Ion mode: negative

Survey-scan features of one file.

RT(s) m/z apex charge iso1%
256 1188.303 4.9e1 - -
256 593.135 3.2e3 1 32
256 322.088 4.1e2 - -
256 693.061 9.8e1 1 45
256 160.036 5.4e1 - -
257 915.274 1.0e2 - -
257 968.171 5.7e1 - -
257 825.228 4.3e1 - -
257 420.031 1.4e2 1 31
257 235.114 1.3e2 - -
257 161.044 5.0e1 - -
257 335.032 4.4e1 - -
259 581.176 5.5e1 1 41
259 1359.337 5.5e1 - -
259 535.180 1.0e2 - -
260 623.150 1.6e2 - -
260 137.006 5.0e1 - -
261 513.202 9.4e1 - -
262 943.336 5.4e1 - -
262 753.221 8.5e1 - -
262 441.277 6.2e1 - -
262 754.206 4.4e1 - -
263 385.179 2.1e2 1 29
263 530.102 1.1e2 - -
263 480.095 8.4e1 - -
263 179.052 4.3e1 - -
264 431.185 9.2e1 - -
264 402.085 6.0e1 - -
266 329.133 5.6e1 - -
267 521.188 7.8e1 - -
268 797.308 1.1e2 1 44
268 814.316 5.6e1 - -
268 797.317 1.2e2 1 42
269 423.178 5.2e1 - -
270 958.124 5.7e1 - -
270 557.018 5.3e1 - -
271 480.050 2.4e3 1 24
271 478.053 1.4e3 - -
271 479.053 1.0e3 - -
271 575.972 1.6e2 1 45
271 955.119 1.1e2 - -
271 1011.017 8.6e1 - -
271 1025.255 6.9e1 - -
271 1009.027 4.6e1 - -
271 477.036 4.2e3 - -
271 446.034 1.3e3 - -
271 447.042 1.0e3 - -
271 448.055 5.9e2 1 26
271 509.048 2.0e2 - -
271 543.054 8.9e1 - -
271 547.987 6.2e1 1 29
271 385.147 6.0e1 - -
272 464.065 1.5e2 - -
272 137.007 4.6e1 - -
273 511.049 4.8e1 - -
273 510.047 7.7e1 - -
273 512.043 4.4e1 - -
274 431.183 8.2e2 1 23
274 530.099 2.9e2 1 25
274 485.106 1.1e2 - -
277 577.137 4.3e3 - -
277 578.148 1.4e3 1 25
277 677.069 2.2e2 1 32
277 1155.302 8.7e1 1 51
277 640.134 6.1e1 - -
277 676.065 2.5e2 - -
279 633.269 5.5e1 1 39
280 565.182 2.3e2 1 30
281 607.151 4.8e1 - -
282 329.136 1.9e2 1 22
282 359.148 8.0e1 - -
282 522.197 6.0e1 - -
283 781.281 8.7e1 - -
286 717.260 5.2e1 - -
287 353.101 6.4e1 - -
288 533.143 1.9e2 - -
288 888.193 1.0e2 - -
288 534.163 6.3e1 - -
288 463.137 5.0e2 1 24
288 562.056 3.5e2 - -
288 888.177 1.3e2 - -
288 517.055 1.1e2 - -
288 542.003 8.7e1 - -
288 179.054 6.7e1 - -
288 341.097 5.6e1 - -
289 387.164 6.7e1 - -
292 389.111 4.7e1 - -
293 510.184 1.0e2 1 29
293 483.988 2.6e2 - -
293 421.994 6.4e1 - -
293 455.031 4.9e1 - -
294 735.061 2.7e2 1 37
294 147.045 6.5e1 - -
294 748.045 5.2e1 - -
294 207.026 4.6e1 - -
294 1466.113 4.4e1 - -
294 223.038 2.2e3 - -
294 732.048 1.8e3 1 67
294 339.067 7.6e2 1 18
294 164.040 7.6e2 - -
294 224.061 6.7e2 - -
294 703.098 4.6e2 1 34
294 208.033 3.5e2 1 19
294 179.066 3.4e2 1 13
294 730.039 3.2e2 - -
294 701.113 2.3e2 - -
294 222.050 1.5e2 - -
294 149.021 1.4e2 - -
294 223.415 1.3e2 - -
294 702.106 1.2e2 - -
294 165.051 1.2e2 - -
294 1073.137 1.0e2 - -
294 728.063 1.0e2 - -
294 561.118 8.8e1 - -
294 309.098 8.6e1 - -
294 649.167 8.0e1 - -
294 239.054 7.6e1 - -
294 1071.114 7.0e1 - -
294 1072.131 5.9e1 - -
294 711.132 5.6e1 - -
294 178.061 4.9e1 - -
294 741.063 4.5e1 - -
295 677.121 1.7e3 1 37
295 427.097 3.6e2 1 30
295 438.990 3.2e2 1 32
295 731.044 2.9e2 - -
295 517.127 1.5e2 - -
295 717.080 1.1e2 - -
295 455.994 1.0e2 - -
295 736.058 9.4e1 - -
295 163.038 9.1e1 - -
295 665.128 7.3e1 - -
295 338.059 6.0e1 - -
295 729.057 5.5e1 - -
295 695.138 5.3e1 1 48
295 401.120 1.2e2 1 26
295 394.997 6.6e1 - -
295 463.930 6.1e1 - -
295 484.986 5.9e1 - -
295 166.062 5.2e1 - -
296 768.021 4.5e1 1 50
296 351.152 4.4e1 - -
298 704.103 6.5e1 - -
298 137.007 4.9e1 - -
299 133.010 5.7e2 - -
299 178.064 4.5e1 - -
299 115.000 2.4e2 1 8
299 463.927 5.4e1 - -
299 187.940 4.5e1 - -
300 163.039 4.5e1 - -
300 134.017 4.3e1 - -
300 483.994 5.1e1 - -
304 357.132 9.9e1 - -
304 519.179 5.3e1 - -
307 416.101 6.2e1 - -
308 469.203 1.5e2 - -
308 409.178 5.1e1 - -
308 427.184 4.3e1 - -
309 257.126 5.6e1 - -
310 678.132 5.2e1 - -
316 500.149 8.6e1 - -
316 501.151 7.0e1 - -
317 462.083 1.1e3 1 23
317 478.080 6.1e2 1 23
318 501.157 5.6e1 - -
321 821.303 6.7e1 - -
322 837.310 8.2e1 - -
325 500.149 1.2e2 - -
325 223.092 5.2e1 - -
326 591.164 2.3e2 1 29
326 179.106 5.3e1 - -
327 592.162 7.2e1 1 21
342 492.098 1.6e2 - -
343 508.092 2.3e2 - -
345 591.160 4.3e2 1 38
345 736.081 4.5e1 - -
345 591.165 4.2e2 1 38
346 807.296 6.1e1 - -
357 519.310 5.8e1 - -
358 591.156 4.8e1 - -
359 835.328 7.1e1 1 51
359 476.078 4.4e3 - -
359 556.056 5.2e1 - -
360 477.096 1.7e3 - -
360 478.097 1.6e3 - -
360 480.100 1.3e2 - -
360 953.215 8.6e1 1 58
360 1006.127 5.4e1 1 58
360 546.065 4.4e1 - -
360 492.093 1.4e3 1 22
360 575.020 2.7e2 1 26
360 479.107 2.6e2 - -
361 547.034 7.1e1 - -
361 591.011 5.8e1 1 37
362 577.017 6.1e1 - -
364 591.166 7.2e1 1 33
371 551.168 6.1e1 - -
372 821.313 6.2e1 - -
376 591.158 5.2e1 - -
377 519.315 6.8e1 - -
